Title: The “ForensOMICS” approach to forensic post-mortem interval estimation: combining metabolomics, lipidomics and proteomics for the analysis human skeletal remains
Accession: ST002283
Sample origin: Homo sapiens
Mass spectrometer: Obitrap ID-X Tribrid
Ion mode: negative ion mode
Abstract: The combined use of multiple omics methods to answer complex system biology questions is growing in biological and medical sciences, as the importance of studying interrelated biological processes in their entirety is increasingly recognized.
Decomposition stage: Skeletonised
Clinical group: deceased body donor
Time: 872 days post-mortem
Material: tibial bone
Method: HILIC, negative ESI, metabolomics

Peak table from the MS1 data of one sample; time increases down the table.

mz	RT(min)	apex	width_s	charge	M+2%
875.682	8.62	1.8e5	7	1	-
826.639	8.62	1.4e5	5	1	-
811.568	8.62	1.1e5	12	1	-
858.675	8.62	9.2e4	9	-	-
576.861	8.62	8.8e4	37	-	-
652.542	8.63	2.5e5	10	-	-
745.587	8.63	2.3e5	13	-	-
803.674	8.63	2.1e5	8	1	-
750.532	8.63	1.9e5	4	1	20
1178.774	8.63	1.4e5	5	1	24
685.422	8.63	1.1e5	70	-	-
979.630	8.63	8.8e4	5	1	-
673.392	8.63	7.5e4	25	-	-
776.548	8.63	7.0e4	4	1	-
849.667	8.63	7.0e4	5	1	-
730.559	8.64	5.1e4	5	1	-
492.897	8.65	7.1e4	38	-	-
861.750	8.65	6.4e4	9	1	-
675.566	8.65	4.2e4	4	1	-
897.677	8.66	1.3e5	19	1	25
953.615	8.67	5.9e4	6	-	-
965.663	8.67	4.2e4	13	1	-
356.279	8.68	3.0e5	5	1	-
885.628	8.68	1.7e5	5	1	21
668.464	8.68	9.7e4	4	1	-
695.483	8.68	6.9e4	5	1	-
678.557	8.69	2.6e5	8	-	-
679.561	8.69	2.0e5	9	1	16
1152.758	8.69	1.9e5	4	1	30
705.576	8.69	1.0e5	8	1	-
644.849	8.69	7.7e4	36	-	-
498.914	8.69	5.7e4	28	-	-
725.570	8.69	4.3e4	13	-	-
869.674	8.69	4.3e4	7	1	-
865.666	8.71	4.3e4	18	-	-
789.474	8.72	5.1e4	15	1	-
659.521	8.72	4.4e4	5	-	-
648.555	8.72	4.1e4	8	-	-
637.539	8.73	1.0e5	4	1	-
919.597	8.73	6.7e4	20	-	-
763.458	8.73	6.5e4	21	-	-
840.470	8.73	4.7e4	14	-	-
640.837	8.73	4.3e4	25	-	-
913.660	8.74	4.4e4	8	1	-
611.523	8.76	2.1e5	4	1	12
723.591	8.76	7.5e4	5	-	-
701.492	8.76	4.3e4	5	1	-
891.680	8.77	5.8e4	7	1	-
1011.877	8.77	4.3e4	4	1	-
923.692	8.78	2.5e5	9	1	-
624.555	8.78	1.5e5	6	1	-
439.282	8.78	1.0e5	58	-	-
633.505	8.78	5.6e4	4	1	-
878.553	8.78	4.7e4	31	-	-
985.662	8.78	4.4e4	7	1	-
614.526	8.79	1.1e5	5	1	30
725.603	8.79	7.0e4	6	1	-
991.680	8.79	6.8e4	7	1	-
780.564	8.79	6.6e4	22	-	-
1059.667	8.79	4.5e4	7	1	-
708.612	8.80	2.7e5	6	1	13
436.875	8.80	7.0e4	37	-	-
654.557	8.80	6.4e4	5	-	-
698.584	8.81	1.8e5	6	1	36
680.543	8.81	9.8e4	4	1	-
920.597	8.81	5.7e4	19	-	-
629.545	8.82	3.1e5	5	1	10
872.679	8.82	8.8e4	5	1	-
368.888	8.82	7.8e4	61	-	-
726.532	8.83	1.4e5	5	1	20
733.552	8.83	8.9e4	5	1	-
682.596	8.84	2.0e5	6	1	12
672.568	8.84	1.2e5	5	1	34
508.874	8.84	1.1e5	57	-	-
1006.693	8.85	2.3e5	5	1	55
609.555	8.85	1.5e5	5	1	-
1152.695	8.85	1.3e5	5	1	22
599.527	8.85	6.9e4	5	1	41
1074.680	8.85	6.2e4	6	1	50
1146.679	8.85	4.7e4	5	1	-
846.666	8.86	1.0e5	5	1	-
840.654	8.86	4.5e4	5	1	-
970.715	8.87	7.7e4	4	1	-
394.261	8.88	1.6e5	22	1	-
891.726	8.89	1.7e5	6	1	20
944.698	8.89	9.4e4	4	1	-
814.639	8.89	7.2e4	5	1	-
1194.667	8.89	4.8e4	5	1	-
980.677	8.91	2.8e5	5	1	43
1126.680	8.91	1.2e5	5	1	26
681.506	8.91	8.1e4	22	-	-
877.551	8.91	7.3e4	21	-	-
1048.664	8.91	6.6e4	5	1	45
664.586	8.91	5.6e4	7	1	-
1120.663	8.91	5.4e4	5	1	-
830.536	8.91	4.2e4	19	-	-
641.545	8.92	1.3e5	5	1	-
822.610	8.92	6.6e4	20	-	-
739.536	8.92	4.3e4	8	1	-
614.526	8.92	3.1e5	4	1	37
